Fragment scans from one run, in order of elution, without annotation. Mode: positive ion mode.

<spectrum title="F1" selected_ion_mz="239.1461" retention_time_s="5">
<m_z>59.054 77.040 84.086 105.033 109.100 110.023 136.082 163.074 165.077 197.095 222.151 239.143</m_z>
<abundance>10 7 7 47 6 11 16 76 7 5 3 100</abundance>
</spectrum>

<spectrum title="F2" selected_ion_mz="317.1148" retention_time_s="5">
<m_z>59.064 86.096 98.975 197.077 246.231 256.966 257.102 264.210 282.176 300.151 317.115</m_z>
<abundance>3 14 19 6 2 28 6 4 15 4 100</abundance>
</spectrum>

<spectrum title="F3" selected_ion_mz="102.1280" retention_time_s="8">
<m_z>60.045 60.082 102.125</m_z>
<abundance>100 20 78</abundance>
</spectrum>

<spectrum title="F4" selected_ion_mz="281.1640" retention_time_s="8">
<m_z>121.025 149.023 150.026 151.028 205.088 206.087 207.090 281.162</m_z>
<abundance>3 61 86 100 4 9 18 29</abundance>
</spectrum>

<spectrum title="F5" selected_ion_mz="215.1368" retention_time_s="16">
<m_z>59.060 69.961 71.941 84.078 85.035 89.032 102.088 112.919 113.947 123.075 127.080 131.077 131.957 154.929 154.972 156.074 172.091 173.087 173.123 174.007 180.064 181.113 197.068 197.109 198.079 198.123 200.046 200.086</m_z>
<abundance>10 8 4 11 6 12 4 9 100 14 12 35 14 16 78 10 8 26 59 7 8 5 12 21 5 22 7 8</abundance>
</spectrum>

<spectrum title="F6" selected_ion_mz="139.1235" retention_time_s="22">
<m_z>56.051 56.965 79.052 80.946 81.053 82.063 83.059 93.043 95.059 96.068 97.040 97.073 97.988 98.972 106.062 109.072 110.080 121.036 121.071 122.092 123.088 124.096</m_z>
<abundance>11 7 5 7 3 6 6 15 12 5 4 100 3 8 3 10 11 40 5 29 47 13</abundance>
</spectrum>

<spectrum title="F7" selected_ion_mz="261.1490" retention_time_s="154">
<m_z>59.061 98.974 99.979 112.926 124.109 140.000 141.006 141.034 142.043 149.020 158.998 159.033 159.999 160.027 160.041 165.091 200.022 200.056 201.026 201.059 201.077 216.129 220.067 244.098 244.118 244.210</m_z>
<abundance>7 100 45 11 6 20 59 8 13 5 24 51 25 3 18 3 20 7 17 22 6 4 18 7 4 6</abundance>
</spectrum>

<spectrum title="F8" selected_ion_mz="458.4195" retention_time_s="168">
<m_z>59.062 88.112 89.061 133.082 153.018 165.090 171.030 315.180 324.226 397.282 398.294 423.313 423.355 441.321 458.420</m_z>
<abundance>4 100 3 5 13 5 8 26 4 4 23 25 4 94 97</abundance>
</spectrum>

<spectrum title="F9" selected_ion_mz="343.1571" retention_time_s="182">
<m_z>163.075 256.162 301.139 302.144 326.309</m_z>
<abundance>10 4 14 100 3</abundance>
</spectrum>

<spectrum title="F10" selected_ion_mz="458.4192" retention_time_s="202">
<m_z>59.065 71.088 88.113 89.063 95.086 121.061 125.025 153.015 155.027 165.088 171.023 174.042 180.979 209.111 291.222 315.173 324.221 346.934 397.297 398.264 398.301 398.991 440.324 441.296 441.324 441.389 458.426</m_z>
<abundance>6 5 74 3 2 11 4 24 12 6 5 5 5 3 8 29 17 4 5 7 27 7 2 34 62 5 100</abundance>
</spectrum>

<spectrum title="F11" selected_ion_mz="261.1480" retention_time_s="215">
<m_z>98.975 99.978 139.022 139.999 141.004 152.111 158.995 159.031 160.002 160.035 178.066 200.058 201.027 201.061 202.930 203.112 208.174 215.098 215.132 220.021 220.057 220.101 226.149 226.185 243.194 243.211 244.134 244.147</m_z>
<abundance>100 29 8 29 29 4 29 25 24 21 5 7 18 21 4 6 8 5 4 8 10 14 8 9 4 5 8 6</abundance>
</spectrum>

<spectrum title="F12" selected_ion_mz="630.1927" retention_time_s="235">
<m_z>207.030 223.063 224.063 225.061 266.999 268.000 268.999 281.051 282.051 283.047 297.083 299.076 341.017 342.017 343.015 355.070 356.072 357.067 371.099 372.102 373.098 431.086 445.121 446.118 447.120 595.151 613.163 630.193</m_z>
<abundance>3 12 5 7 8 4 8 8 3 6 3 4 5 4 8 26 18 47 28 20 56 10 5 5 21 10 4 100</abundance>
</spectrum>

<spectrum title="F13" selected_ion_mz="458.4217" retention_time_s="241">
<m_z>59.062 71.086 88.112 125.021 133.086 147.081 153.019 155.036 165.090 247.214 285.165 286.180 291.226 315.166 315.182 324.208 397.291 398.294 423.286 423.297 423.348 423.395 441.284 441.323 441.388 441.410 449.810 458.417</m_z>
<abundance>2 3 75 3 3 4 3 3 4 4 4 7 2 3 16 4 7 30 3 6 6 6 4 42 4 6 4 100</abundance>
</spectrum>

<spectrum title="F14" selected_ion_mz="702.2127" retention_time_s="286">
<m_z>147.065 207.032 223.064 266.999 281.050 297.082 315.091 341.017 355.070 371.102 429.089 445.120 463.132 503.110 519.140 667.177 685.209 702.215</m_z>
<abundance>1 2 8 6 10 6 2 15 35 37 28 28 1 1 2 12 1 100</abundance>
</spectrum>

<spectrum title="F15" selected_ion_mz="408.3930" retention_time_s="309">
<m_z>149.023 167.033 261.147 279.159 391.283 408.393</m_z>
<abundance>100 15 4 11 74 3</abundance>
</spectrum>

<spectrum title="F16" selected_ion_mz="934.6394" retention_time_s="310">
<m_z>415.173 471.239 527.300 563.225 581.239 583.365 619.297 637.302 639.428 675.354 693.363 731.417 749.427 787.483 805.489 843.540 861.549 899.613 917.625 934.644</m_z>
<abundance>4 5 9 2 5 2 3 8 2 4 12 8 19 1 6 1 2 1 1 100</abundance>
</spectrum>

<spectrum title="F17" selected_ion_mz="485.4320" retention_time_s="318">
<m_z>59.063 397.210 425.325 467.360 468.351 468.402 485.433</m_z>
<abundance>21 1 2 1 2 1 100</abundance>
</spectrum>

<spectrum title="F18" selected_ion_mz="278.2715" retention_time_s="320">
<m_z>98.977 121.030 149.023 158.014 205.085 218.069 261.246</m_z>
<abundance>7 4 100 15 25 3 3</abundance>
</spectrum>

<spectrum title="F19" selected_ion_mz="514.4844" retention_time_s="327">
<m_z>88.113 113.057 171.031 227.099 236.142 247.134 413.267 479.366 479.383 497.246 497.395 514.484</m_z>
<abundance>63 4 5 4 3 5 39 2 4 2 11 100</abundance>
</spectrum>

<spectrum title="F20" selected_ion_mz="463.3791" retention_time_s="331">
<m_z>59.062 73.081 107.088 109.101 119.087 121.104 123.078 128.951 137.099 147.074 149.049 149.096 165.091 193.086 211.096 256.266 257.043 277.120 301.151 338.347 342.016 403.086 430.075 430.094 445.369 446.121 446.225 463.377</m_z>
<abundance>3 1 4 2 2 2 1 1 2 2 1 1 24 13 8 4 1 2 4 17 3 2 2 2 2 7 5 100</abundance>
</spectrum>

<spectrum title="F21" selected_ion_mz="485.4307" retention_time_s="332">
<m_z>59.063 71.063 88.114 132.138 207.112 301.136 323.225 365.139 380.988 423.006 425.048 425.092 425.119 450.430 468.374 468.395 468.453 483.887 485.431</m_z>
<abundance>23 1 1 1 1 2 1 1 1 1 1 1 1 3 2 1 1 2 100</abundance>
</spectrum>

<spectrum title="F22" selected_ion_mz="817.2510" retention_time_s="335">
<m_z>59.066 184.066 184.085 632.569 632.594 755.066 756.905 757.171 817.256</m_z>
<abundance>8 5 2 3 5 8 4 7 100</abundance>
</spectrum>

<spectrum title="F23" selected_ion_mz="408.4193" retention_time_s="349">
<m_z>149.023 167.034 279.158 326.342 391.284 408.421</m_z>
<abundance>100 14 9 6 60 27</abundance>
</spectrum>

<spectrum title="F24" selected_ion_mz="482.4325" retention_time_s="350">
<m_z>59.063 149.094 177.095 195.101 212.121 212.140 283.171 414.273 422.147 441.285 441.305 454.465 464.379 465.394 482.430</m_z>
<abundance>15 11 3 17 2 2 4 2 3 7 11 2 2 56 100</abundance>
</spectrum>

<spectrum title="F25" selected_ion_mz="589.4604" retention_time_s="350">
<m_z>59.063 311.156 311.182 311.260 311.304 413.263 414.283 460.176 571.455 572.304 587.576 589.460</m_z>
<abundance>6 2 1 1 1 1 1 2 2 2 1 100</abundance>
</spectrum>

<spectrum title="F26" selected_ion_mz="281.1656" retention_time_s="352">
<m_z>121.028 123.033 149.022 150.026 151.027 205.086 206.088 207.091 281.165</m_z>
<abundance>3 3 60 79 100 4 9 20 30</abundance>
</spectrum>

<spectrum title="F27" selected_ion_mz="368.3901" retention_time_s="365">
<m_z>88.113 89.116 90.091 90.119 102.090 165.978 199.963 285.118 302.147 323.313 326.181 333.166 333.248 333.284 351.228 351.333 368.390</m_z>
<abundance>23 10 1 1 1 1 4 1 1 3 1 1 1 1 2 1 100</abundance>
</spectrum>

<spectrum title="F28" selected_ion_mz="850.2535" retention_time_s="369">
<m_z>221.082 223.062 266.999 281.050 297.080 341.018 355.070 371.102 415.036 429.088 445.120 503.107 519.139 577.124 593.163 815.216 850.250</m_z>
<abundance>1 2 3 7 2 7 27 21 1 11 14 4 2 2 1 12 100</abundance>
</spectrum>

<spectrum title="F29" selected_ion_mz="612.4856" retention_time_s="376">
<m_z>149.097 167.031 195.099 205.086 207.100 223.097 225.113 233.083 251.091 269.102 287.110 444.180 477.395 487.054 499.221 500.239 521.366 521.389 539.392 556.308 556.425 577.435 612.483</m_z>
<abundance>1 2 2 3 2 11 9 2 22 38 4 3 21 2 2 10 4 5 45 13 3 2 100</abundance>
</spectrum>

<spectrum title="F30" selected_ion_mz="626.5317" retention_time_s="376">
<m_z>217.143 277.214 295.226 309.244 327.256 591.494 609.508 626.538</m_z>
<abundance>4 32 34 48 44 9 100 77</abundance>
</spectrum>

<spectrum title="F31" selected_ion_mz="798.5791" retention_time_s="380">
<m_z>149.023 167.034 261.149 279.159 391.285 408.309 408.420</m_z>
<abundance>16 5 3 8 100 4 3</abundance>
</spectrum>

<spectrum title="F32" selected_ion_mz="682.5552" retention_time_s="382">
<m_z>88.113 102.130 497.273 552.333 553.336 591.364 608.398 609.395 609.417 622.423 664.457 664.638 665.469 665.566 680.395 682.561</m_z>
<abundance>12 2 3 2 3 1 2 5 1 1 1 2 26 2 2 100</abundance>
</spectrum>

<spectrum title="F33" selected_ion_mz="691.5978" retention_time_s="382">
<m_z>88.113 301.142 413.267 691.599</m_z>
<abundance>6 31 100 65</abundance>
</spectrum>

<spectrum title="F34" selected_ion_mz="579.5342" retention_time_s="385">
<m_z>301.141 579.535</m_z>
<abundance>100 13</abundance>
</spectrum>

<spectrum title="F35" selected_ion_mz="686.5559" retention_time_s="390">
<m_z>149.023 167.032 205.085 261.149 279.158 391.284 408.312 413.285 427.306 441.325 523.472 537.492 686.559</m_z>
<abundance>35 7 9 5 31 100 4 17 6 12 48 14 71</abundance>
</spectrum>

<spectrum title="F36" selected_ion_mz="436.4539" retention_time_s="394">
<m_z>88.112 149.022 167.032 279.159 353.243 354.372 377.122 377.141 391.281 419.266 419.317 436.451</m_z>
<abundance>1 7 1 3 1 25 2 1 10 1 2 100</abundance>
</spectrum>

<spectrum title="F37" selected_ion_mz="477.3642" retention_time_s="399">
<m_z>59.063 86.069 86.080 88.111 123.046 133.086 137.055 149.025 193.079 197.083 219.080 225.074 301.152 356.914 394.204 417.083 460.284 460.304 465.963</m_z>
<abundance>71 17 6 8 7 9 7 21 9 6 9 12 14 4 12 4 100 16 9</abundance>
</spectrum>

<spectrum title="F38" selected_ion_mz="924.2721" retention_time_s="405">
<m_z>207.031 221.089 223.063 267.007 281.048 295.105 297.081 341.020 355.069 371.099 415.039 429.092 445.115 445.137 503.106 519.122 519.145 577.133 651.129 667.178 782.597 792.667 810.687 889.223 924.267</m_z>
<abundance>1 1 1 1 4 1 1 7 19 19 1 16 7 2 3 1 1 2 1 1 1 5 1 11 100</abundance>
</spectrum>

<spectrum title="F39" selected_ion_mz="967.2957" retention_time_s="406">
<m_z>59.062 59.068 889.097 906.259 907.232 907.564 937.052 967.307</m_z>
<abundance>2 1 2 2 2 2 1 100</abundance>
</spectrum>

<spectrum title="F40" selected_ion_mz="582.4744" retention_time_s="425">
<m_z>137.094 165.090 193.085 211.096 301.137 302.146 303.146 311.259 452.351 453.352 463.376 547.470 565.470 582.475</m_z>
<abundance>2 40 10 22 2 3 4 6 2 3 60 9 10 100</abundance>
</spectrum>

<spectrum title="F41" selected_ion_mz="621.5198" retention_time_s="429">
<m_z>59.063 239.149 281.011 288.197 290.214 309.049 334.217 463.374 526.211 526.237 538.250 538.268 556.278 561.271 563.460 591.390 604.493 612.884 621.521</m_z>
<abundance>8 1 1 1 2 1 1 1 4 2 1 3 3 1 1 1 12 1 100</abundance>
</spectrum>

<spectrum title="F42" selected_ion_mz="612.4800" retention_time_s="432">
<m_z>139.036 167.031 183.136 185.041 185.053 195.098 223.093 251.099 263.237 269.101 281.252 313.274 437.324 444.188 465.401 487.060 499.228 500.245 539.377 549.450 556.308 556.332 567.460 577.442 577.516 595.466 595.523 612.487</m_z>
<abundance>3 5 2 4 3 2 3 2 5 3 11 10 5 2 2 10 5 10 3 8 5 2 3 7 44 5 17 100</abundance>
</spectrum>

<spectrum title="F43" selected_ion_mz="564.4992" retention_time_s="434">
<m_z>85.028 175.109 221.118 239.128 277.184 295.189 473.399 473.409 529.453 547.329 547.409 547.475</m_z>
<abundance>4 4 23 3 6 6 5 4 10 7 8 100</abundance>
</spectrum>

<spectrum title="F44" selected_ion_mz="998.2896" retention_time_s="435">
<m_z>221.085 223.064 266.998 281.053 297.087 341.009 341.022 355.072 371.101 415.036 429.085 445.100 445.128 503.113 519.148 725.165 954.534 963.265 963.299 981.665 998.290</m_z>
<abundance>1 1 1 4 1 1 3 13 17 1 13 2 8 3 1 1 1 12 1 1 100</abundance>
</spectrum>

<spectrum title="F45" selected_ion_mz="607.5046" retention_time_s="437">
<m_z>59.062 217.102 309.233 315.268 329.160 479.416 495.267 534.409 534.437 549.258 551.321 551.340 590.448 590.476 607.503</m_z>
<abundance>11 1 1 1 2 1 2 1 4 2 1 1 1 4 100</abundance>
</spectrum>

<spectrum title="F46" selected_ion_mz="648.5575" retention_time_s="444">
<m_z>149.098 167.105 185.117 194.114 213.108 294.205 301.142 305.241 437.400 464.408 465.393 546.479 564.502 631.340 631.434 646.483 648.555</m_z>
<abundance>1 5 3 2 1 2 1 1 11 2 3 2 8 1 1 1 100</abundance>
</spectrum>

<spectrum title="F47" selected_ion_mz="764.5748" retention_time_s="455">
<m_z>102.128 495.264 551.329 607.390 663.454 762.133 764.573</m_z>
<abundance>25 4 5 8 22 1 100</abundance>
</spectrum>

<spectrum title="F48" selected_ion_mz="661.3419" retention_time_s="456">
<m_z>563.526 583.081 607.376</m_z>
<abundance>100 68 35</abundance>
</spectrum>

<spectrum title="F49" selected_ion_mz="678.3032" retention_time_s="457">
<m_z>89.066 439.196 439.217 495.264 495.278 551.332 551.351 607.369 607.407 618.065 661.425 661.446 661.471 661.498 663.448 663.481</m_z>
<abundance>7 15 15 66 62 100 22 46 46 12 12 41 12 6 67 18</abundance>
</spectrum>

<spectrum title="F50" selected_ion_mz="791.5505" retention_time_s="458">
<m_z>87.056 128.099 129.102 606.550 685.433 791.552</m_z>
<abundance>8 1 27 17 5 100</abundance>
</spectrum>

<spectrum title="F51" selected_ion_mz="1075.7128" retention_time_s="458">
<m_z>413.268 685.438 1075.715</m_z>
<abundance>15 99 100</abundance>
</spectrum>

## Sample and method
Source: Mus musculus
Strain: C57BL/6
Material: dorsal root ganglia
Time: 24 weeks of age
Treatment: control diet
Study: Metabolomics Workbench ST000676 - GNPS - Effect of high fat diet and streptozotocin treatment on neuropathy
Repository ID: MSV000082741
